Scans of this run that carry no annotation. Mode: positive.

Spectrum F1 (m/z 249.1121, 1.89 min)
m/z	129.0698	131.0855	143.0850	145.0646	157.0646	159.0804	161.0960	170.0719	171.0802	173.0598	175.0747	187.0753	188.9252	189.0909	199.0748	203.0699	204.0779	205.0838	216.0780	221.1156	231.1017	249.1119
I(rel)	230	348	82	75	178	741	264	98	152	68	76	553	140	291	87	74	352	67	134	75	218	1000

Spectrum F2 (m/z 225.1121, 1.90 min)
m/z	135.0805	137.0117	150.0677	151.0753	152.0787	153.0544	162.0674	165.0066	165.0909	167.0702	168.0779	176.0835	181.0857	182.0915	183.1017	192.0780	193.0858	194.0929	195.1013	207.1007	210.0885	225.1117
I(rel)	61	82	90	1000	52	52	201	264	519	457	281	72	624	58	67	112	312	56	62	45	137	129

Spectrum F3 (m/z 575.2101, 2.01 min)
m/z	100.8724	102.8615	176.9406	395.1476	397.1242	443.1648	483.5495	499.1423	532.8641	560.1859	575.2098
I(rel)	29	34	32	30	159	43	33	32	36	40	1000

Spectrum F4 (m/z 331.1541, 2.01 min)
m/z	91.0546	119.0494	129.0700	137.0598	149.0597	151.0753	157.0647	161.0596	163.0754	174.0679	189.0912	195.0806	221.0601	221.0952	223.0754	225.0906	227.1066	253.0858	253.1222	255.1014	267.1013	285.1120
I(rel)	153	183	148	1000	180	995	206	153	302	93	342	268	150	159	167	111	608	281	287	370	104	263

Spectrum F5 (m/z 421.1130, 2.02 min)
m/z	61.0291	73.0290	107.0494	139.0396	149.0233	153.0182	163.0390	165.0183	167.0342	195.0289	215.0702	217.0865	219.0293	231.0290	243.0653	249.0398	271.0594	281.0804	285.0754	289.0690	309.0760	314.9963
I(rel)	126	1000	654	31	365	505	45	141	50	164	300	81	46	102	596	86	167	47	45	68	82	35

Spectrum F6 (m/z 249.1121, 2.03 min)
m/z	129.0701	131.0856	143.0855	144.0568	145.0646	157.0648	159.0804	161.0960	169.0766	170.0728	171.0802	173.0603	187.0753	189.0907	199.0752	204.0780	205.0842	216.0779	219.1005	221.1175	231.1016	249.1120
I(rel)	182	359	84	73	79	161	699	206	63	88	157	61	492	281	85	303	63	138	70	64	236	1000

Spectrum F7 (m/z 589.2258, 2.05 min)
m/z	59.0594	249.1121	377.0245	397.1263	429.1519	443.1674	505.3120	558.7713	574.1987	589.2255
I(rel)	9	12	11	112	12	135	11	11	41	1000

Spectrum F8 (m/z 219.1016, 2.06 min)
m/z	129.0702	131.0491	131.0857	141.0700	144.0572	157.0650	158.0728	159.0806	161.0962	169.0647	170.0723	174.0676	175.0753	186.0676	187.0753	188.0836	189.0912	190.0945	191.1069	201.0911	202.0944	219.1017
I(rel)	144	33	304	175	44	196	76	314	33	141	54	483	115	122	78	35	1000	87	66	394	43	453

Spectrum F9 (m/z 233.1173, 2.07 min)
m/z	117.0701	141.0701	143.0856	144.0571	145.0650	145.1013	155.0855	158.0728	169.0648	171.0805	172.0883	173.0601	173.0963	174.0997	177.0549	191.0708	192.0784	201.0912	202.0948	205.0861	218.0934	233.1174
I(rel)	112	218	115	88	455	185	111	334	234	103	57	159	688	62	116	79	348	929	91	186	111	1000

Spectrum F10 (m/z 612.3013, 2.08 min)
m/z	71.0497	187.0745	219.1010	233.1165	249.1121	250.1163
I(rel)	54	53	63	31	1000	115

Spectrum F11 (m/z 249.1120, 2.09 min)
m/z	63.8840	128.0619	129.0701	131.0857	143.0856	144.0570	145.0649	157.0648	159.0805	161.0961	170.0729	171.0804	187.0755	188.0810	189.0912	199.0746	204.0780	216.0782	219.1012	221.1176	231.1016	249.1121
I(rel)	214	70	231	369	91	79	81	181	792	252	104	199	573	69	259	91	337	111	68	81	267	1000

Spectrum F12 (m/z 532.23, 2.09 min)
m/z	159.0803	167.0704	187.0754	188.0789	189.0912	204.0784	219.1013	221.1175	231.1018	249.1121	250.1156
I(rel)	76	76	151	34	65	37	54	32	44	1000	270

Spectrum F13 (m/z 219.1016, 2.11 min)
m/z	129.0700	131.0857	141.0700	157.0648	158.0727	159.0806	161.0963	169.0648	170.0726	174.0677	175.0747	186.0676	188.0834	189.0911	190.0941	191.1069	201.0912	202.0952	219.1017
I(rel)	151	276	177	222	79	298	35	144	58	487	122	119	31	1000	89	51	397	37	395

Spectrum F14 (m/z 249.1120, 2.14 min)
m/z	129.0700	131.0856	141.0693	143.0856	144.0570	145.0651	157.0648	159.0804	160.0842	161.0960	169.0766	170.0724	171.0802	173.0594	187.0754	189.0909	199.0753	204.0780	216.0778	221.1166	231.1016	249.1120
I(rel)	229	350	70	92	78	82	186	804	59	255	84	83	164	87	549	315	103	344	147	64	221	1000

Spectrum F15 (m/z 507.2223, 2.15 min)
m/z	63.9080	63.9117	85.0289	137.0600	175.0758	189.0914	201.0900	219.1013	263.1050	279.1016	301.7864	453.8410	473.0099
I(rel)	294	378	43	75	44	172	49	1000	40	61	34	35	38

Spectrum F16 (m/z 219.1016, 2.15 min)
m/z	129.0700	131.0856	132.0889	141.0699	142.0730	157.0648	158.0724	159.0805	160.0837	169.0646	170.0715	171.0805	174.0676	175.0740	186.0675	189.0910	190.0944	191.1079	201.0910	202.0943	203.1074	219.1015
I(rel)	171	302	54	196	39	205	87	289	63	140	66	40	527	188	123	1000	262	51	393	113	47	393

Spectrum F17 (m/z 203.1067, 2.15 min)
m/z	63.8861	63.8899	84.9602	128.0621	137.0599	143.0497	143.0855	160.0520	161.0597	162.0675	162.9735	171.0804	172.0844	174.0677	175.0753	180.9838	188.0830	203.1067
I(rel)	63	49	144	107	27	43	412	37	71	156	27	583	59	160	394	36	177	1000

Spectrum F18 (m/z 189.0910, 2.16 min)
m/z	79.0217	84.0448	129.0700	131.0856	143.0855	144.9471	157.0649	158.0728	161.0594	161.0959	174.0676	175.0713	189.0910
I(rel)	38	27	246	51	15	55	196	47	13	56	403	26	1000

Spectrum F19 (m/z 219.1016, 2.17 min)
m/z	129.0698	131.0855	141.0698	157.0649	158.0725	159.0805	160.0518	161.0956	169.0645	170.0725	174.0675	175.0747	186.0673	188.0829	189.0909	190.0942	191.1067	201.0909	202.0942	219.1014
I(rel)	147	286	156	194	70	272	47	34	129	62	528	115	133	37	1000	87	61	428	42	403

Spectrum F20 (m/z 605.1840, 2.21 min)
m/z	148.0326	185.0423	225.8532	289.0892	297.0718	331.0991	459.1235	605.1829
I(rel)	78	74	68	93	387	1000	465	608

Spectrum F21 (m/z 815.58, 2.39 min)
m/z	64.1736	815.5813
I(rel)	32	1000

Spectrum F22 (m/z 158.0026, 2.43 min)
m/z	55.9351	72.9377	78.9975	88.9689	90.9480	97.0079	106.9922	107.9506	114.9717	115.9643	116.0053	117.9595	125.0026	128.9508	135.9453	146.9612	153.9558
I(rel)	302	47	212	49	60	285	1000	59	44	72	54	39	898	376	185	93	51

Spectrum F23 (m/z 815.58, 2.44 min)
m/z	67.0344	87.8910	88.0144	146.9901	355.7065	815.5800
I(rel)	10	9	10	10	10	1000

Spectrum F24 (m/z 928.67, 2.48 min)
m/z	927.6623	928.6649
I(rel)	928	1000

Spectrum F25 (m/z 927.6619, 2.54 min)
m/z	64.4183	927.6610
I(rel)	27	1000

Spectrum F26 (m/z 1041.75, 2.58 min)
m/z	1040.7455	1041.7479
I(rel)	836	1000

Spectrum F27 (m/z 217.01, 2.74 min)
m/z	61.0113	63.9671	139.0001	157.0109	174.9848
I(rel)	133	101	76	1000	40

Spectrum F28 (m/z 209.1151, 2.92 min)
m/z	61.0112	81.0704	95.0857	107.0856	110.0977	117.9595	134.9194	135.0807	149.0598	149.0972	149.1324	167.9171	167.9540	168.9165	171.9038	174.9858	184.9691	185.9278	185.9663	186.9268	203.9382	209.1147
I(rel)	38	57	35	39	30	55	49	31	110	31	35	40	51	227	55	39	184	384	155	451	1000	101

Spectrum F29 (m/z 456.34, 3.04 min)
m/z	96.0810	114.0915	115.0950	132.1015	209.1639	211.1801	227.1751	228.1592	229.1623	245.1852	340.2597	341.2420	358.2692
I(rel)	39	1000	49	48	41	42	77	290	38	114	31	86	59

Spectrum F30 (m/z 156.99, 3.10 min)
m/z	53.9397	61.0113	74.9380	78.9975	92.9484	97.0079	106.9922	110.0716	113.9640	115.9642	116.0051	125.0025	126.9555	133.9501	133.9745
I(rel)	51	46	154	183	48	315	919	35	30	534	41	1000	72	33	90

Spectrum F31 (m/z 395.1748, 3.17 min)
m/z	64.0438	98.0967	182.1541	311.1168	312.1208
I(rel)	54	1000	146	467	39

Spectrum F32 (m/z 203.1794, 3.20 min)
m/z	69.0704	81.0704	83.0860	84.9601	91.0543	93.0703	95.0859	102.9704	105.0702	107.0857	109.1014	119.0856	121.1014	123.1168	133.1011	134.1045	147.1167	161.1323	162.9733	175.1479	180.9837	203.1793
I(rel)	82	157	77	503	54	99	529	65	195	205	473	534	206	58	561	50	527	319	124	151	110	1000

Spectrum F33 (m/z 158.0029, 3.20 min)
m/z	55.9351	72.9376	74.9380	78.9975	88.9688	90.9481	97.0079	106.9922	107.9506	114.9718	115.9642	117.9595	125.0025	128.9507	135.9452	146.9611	153.9557
I(rel)	257	43	38	201	43	60	302	1000	47	39	89	53	968	305	146	84	44

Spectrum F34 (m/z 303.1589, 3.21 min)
m/z	97.0650	109.1014	114.0916	137.0959	139.0386	145.0646	151.0388	151.1116	152.0423	177.0908	179.1064	191.0700	201.0906	215.1061	217.0853	229.1221	257.1522	285.1477	303.1586
I(rel)	20	140	48	103	21	184	561	95	19	47	57	21	77	19	50	24	20	23	1000

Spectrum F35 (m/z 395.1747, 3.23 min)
m/z	98.0967	182.1539	311.1168	312.1205
I(rel)	1000	148	502	37

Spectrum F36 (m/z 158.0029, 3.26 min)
m/z	55.9351	72.9376	74.9381	78.9975	88.9689	90.9480	97.0079	106.9922	107.9506	114.9717	115.9642	117.9596	125.0025	128.9507	135.9453	146.9612	153.9557
I(rel)	224	41	39	203	40	51	299	1000	44	30	104	57	891	281	147	72	40

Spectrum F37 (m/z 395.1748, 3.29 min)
m/z	98.0967	182.1538	311.1168	312.1202
I(rel)	1000	162	491	37

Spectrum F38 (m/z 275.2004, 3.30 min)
m/z	55.0548	65.0951	67.0547	69.0702	79.0545	81.0703	91.0546	93.0701	95.0858	105.0701	107.0856	109.1013	119.0857	121.1011	131.0856	133.1012	145.1012	147.1165	159.1167	161.1324	163.1116	275.2000
I(rel)	247	233	254	159	239	388	387	294	216	708	414	217	695	219	274	1000	373	791	204	187	166	974

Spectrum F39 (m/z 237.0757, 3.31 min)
m/z	55.9351	95.0858	163.0384	169.9325	176.0467	177.0514	178.0624	183.9118	191.0335	192.0378	193.0492	201.9221	203.9387	204.0414	207.0285	208.0321	213.9225	221.0443	222.0520	223.0556	231.9327	237.0754
I(rel)	75	9	9	35	208	19	35	100	187	15	55	39	26	165	271	17	96	59	158	9	9	1000

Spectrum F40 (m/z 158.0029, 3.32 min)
m/z	55.9351	72.9376	74.9380	78.9975	88.9689	90.9480	97.0079	106.9922	107.9506	114.9716	115.9642	117.9596	125.0025	128.9507	135.9453	146.9611	153.9557
I(rel)	221	38	38	198	33	55	294	1000	47	32	95	59	963	289	138	79	47

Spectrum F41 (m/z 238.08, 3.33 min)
m/z	147.0438	148.0517	163.0387	166.0627	176.0467	177.0499	178.0626	181.0858	191.0338	192.0372	193.0497	193.0863	194.0535	204.0416	205.0450	207.0286	208.0321	209.0806	221.0444	222.0518	223.0554	238.0789
I(rel)	32	73	36	42	915	173	151	34	606	125	133	32	44	626	158	1000	211	39	176	603	145	973

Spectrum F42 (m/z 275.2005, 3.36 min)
m/z	55.0548	67.0549	69.0706	79.0545	81.0703	83.0860	91.0545	93.0702	95.0860	105.0700	107.0858	109.1012	117.0700	119.0856	121.1014	131.0853	133.1011	145.1007	147.1167	159.1167	161.1324	275.2000
I(rel)	215	308	321	182	469	221	433	476	338	857	303	243	169	793	287	237	1000	365	692	252	173	914

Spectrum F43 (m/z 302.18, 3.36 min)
m/z	62.0190	155.0854	157.1010	185.0957	271.1689	272.1723	302.1827
I(rel)	50	51	137	37	1000	336	474

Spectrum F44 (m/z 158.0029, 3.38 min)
m/z	55.9351	72.9376	74.9380	78.9975	88.9688	90.9481	97.0079	106.9922	107.9507	114.9717	115.9642	117.9596	125.0025	128.9507	135.9452	146.9612	153.9558
I(rel)	223	38	45	188	31	49	308	951	43	35	115	63	1000	279	130	82	45

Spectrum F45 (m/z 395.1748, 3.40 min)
m/z	98.0967	99.1001	182.1538	311.1167
I(rel)	1000	33	139	500

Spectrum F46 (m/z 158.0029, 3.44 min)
m/z	55.9351	72.9376	74.9380	78.9975	88.9688	90.9480	97.0079	106.9922	107.9507	115.9642	117.9595	125.0025	128.9507	135.9452	146.9612	153.9559
I(rel)	236	36	42	195	38	45	293	1000	41	101	58	974	295	144	82	38

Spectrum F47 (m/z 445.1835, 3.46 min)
m/z	58.0657	114.0919	210.9906	229.0011	241.0399	253.0467	257.0359	271.0477	285.0732	291.0174	309.0277	341.0978	355.1149	361.0478	381.1306	382.1344	395.1429	413.1565	414.1598
I(rel)	46	66	39	132	57	437	43	70	159	121	224	222	47	59	1000	147	117	400	36

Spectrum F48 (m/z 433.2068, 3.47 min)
m/z	55.0549	83.0496	101.0601	111.0443	127.0755	129.0547	155.0702	156.0734	173.0808	217.1069
I(rel)	66	97	32	226	62	36	1000	50	193	91

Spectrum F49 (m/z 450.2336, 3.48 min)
m/z	63.9714	83.0497	111.0443	155.0702	156.0736	173.0809	217.1068	389.1809	433.2076
I(rel)	114	31	140	1000	62	247	180	40	49

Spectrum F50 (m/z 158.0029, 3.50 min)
m/z	55.9351	72.9377	74.9381	78.9975	88.9689	90.9481	97.0079	106.9922	107.9507	114.9716	115.9642	117.9597	125.0026	128.9508	135.9453	146.9612	153.9557
I(rel)	211	36	45	191	34	50	281	1000	49	36	123	67	909	263	127	65	42

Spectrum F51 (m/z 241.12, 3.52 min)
m/z	84.9601	102.9704	162.9735	180.9840	181.9970	190.8722	208.8830	241.1197
I(rel)	392	30	265	184	26	14	72	1000

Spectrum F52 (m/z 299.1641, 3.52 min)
m/z	64.0231	69.0705	95.0860	119.0856	131.0854	145.1010	147.0803	155.0851	157.1010	171.0800	171.1169	185.0958	199.1116	213.1272	225.1640	227.1794	240.1503	253.1580	255.1741	256.1773	271.1697	299.1639
I(rel)	18	8	18	9	18	8	11	12	30	10	23	46	14	13	28	13	8	24	236	27	12	1000

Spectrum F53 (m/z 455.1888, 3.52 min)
m/z	64.9134	114.0916	221.9278	428.6777	455.1884
I(rel)	12	13	11	11	1000

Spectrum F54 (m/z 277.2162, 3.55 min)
m/z	55.0550	67.0549	69.0704	71.0860	79.0547	81.0704	83.0859	91.0546	93.0703	95.0859	105.0700	107.0858	109.1013	111.0808	119.0856	121.1014	133.1012	135.1168	147.1166	149.1323	163.1113	277.2155
I(rel)	230	602	309	275	408	721	251	229	1000	539	255	577	345	247	290	511	340	535	224	247	238	652

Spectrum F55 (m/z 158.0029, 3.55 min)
m/z	55.9351	72.9377	74.9381	78.9975	88.9688	90.9481	97.0079	106.9922	107.9507	114.9718	115.9643	117.9597	125.0026	128.9508	135.9454	146.9613	153.9559
I(rel)	218	35	44	201	40	52	311	992	43	30	105	67	1000	272	124	71	43

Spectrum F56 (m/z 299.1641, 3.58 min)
m/z	95.0857	119.0858	129.0699	131.0852	155.0855	157.1012	171.1171	185.0959	199.1116	213.1278	225.1635	227.1790	253.1590	255.1741	256.1772	271.1679	299.1639
I(rel)	21	8	7	20	9	34	30	53	17	16	24	9	21	236	26	8	1000

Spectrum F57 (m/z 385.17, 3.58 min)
m/z	67.0547	72.9375	81.0702	95.0857	109.1014	187.0053	201.0364	225.0195	227.0360	229.0518	237.0576	241.0520	243.0309	245.0467	249.0572	255.0679	257.0832	267.0674	275.0562	285.0771	349.1457	367.1574
I(rel)	88	49	41	44	41	43	54	52	109	292	91	109	131	1000	56	50	128	569	101	244	244	80

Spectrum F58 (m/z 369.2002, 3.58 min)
m/z	83.0860	107.0859	199.0630	211.0638	213.0800	229.0747	241.1108	243.0898	247.0472	247.0847	251.0953	255.0914	257.0700	258.0789	259.1218	269.1058	270.1089	287.1159	315.1639	333.1730	351.1842
I(rel)	50	30	31	123	90	796	188	32	37	267	312	43	43	32	100	1000	87	166	41	919	924

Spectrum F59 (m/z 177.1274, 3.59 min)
m/z	67.0548	79.0547	81.0703	91.0545	93.0702	95.0858	105.0697	107.0859	117.0700	119.0494	121.1013	125.0025	128.9506	131.0856	133.1011	135.0804	135.1167	135.9451	146.9610	149.1323	159.1167	177.1272
I(rel)	54	109	171	113	231	54	52	130	117	95	95	63	154	132	216	71	78	72	57	143	330	1000

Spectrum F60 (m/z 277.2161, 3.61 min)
m/z	55.0549	67.0548	69.0704	71.0861	79.0547	81.0703	83.0860	91.0545	93.0702	95.0859	105.0702	107.0858	109.1015	119.0858	121.1012	133.1010	135.1166	147.1169	149.1323	151.1114	161.1322	277.2157
I(rel)	247	556	290	257	488	664	217	169	1000	436	245	601	259	240	477	267	463	260	312	156	184	634

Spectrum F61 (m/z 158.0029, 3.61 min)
m/z	55.9350	72.9376	74.9380	78.9974	88.9688	90.9480	97.0078	106.9921	107.9505	114.9716	115.9641	117.9595	125.0024	128.9506	135.9451	146.9610	153.9555
I(rel)	227	39	56	204	35	40	296	990	49	30	144	79	1000	271	131	80	43

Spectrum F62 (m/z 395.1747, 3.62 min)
m/z	65.0568	98.0967	182.1539	311.1166
I(rel)	57	1000	161	514

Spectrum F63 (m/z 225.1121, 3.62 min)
m/z	57.0342	93.0700	137.0113	154.0623	165.0065	169.0859	195.0650
I(rel)	1000	36	44	165	136	75	31

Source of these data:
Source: Euphorbiaceae
MS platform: Q-Exactive Plus
Preparation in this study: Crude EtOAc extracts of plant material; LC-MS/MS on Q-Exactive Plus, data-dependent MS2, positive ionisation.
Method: Q-Exactive Plus, ddMS2, positive mode
Extract: ethyl acetate
Material: plant crude extract
Setting: New Caledonia
Project: New Caledonian Euphorbiaceae part2
Repository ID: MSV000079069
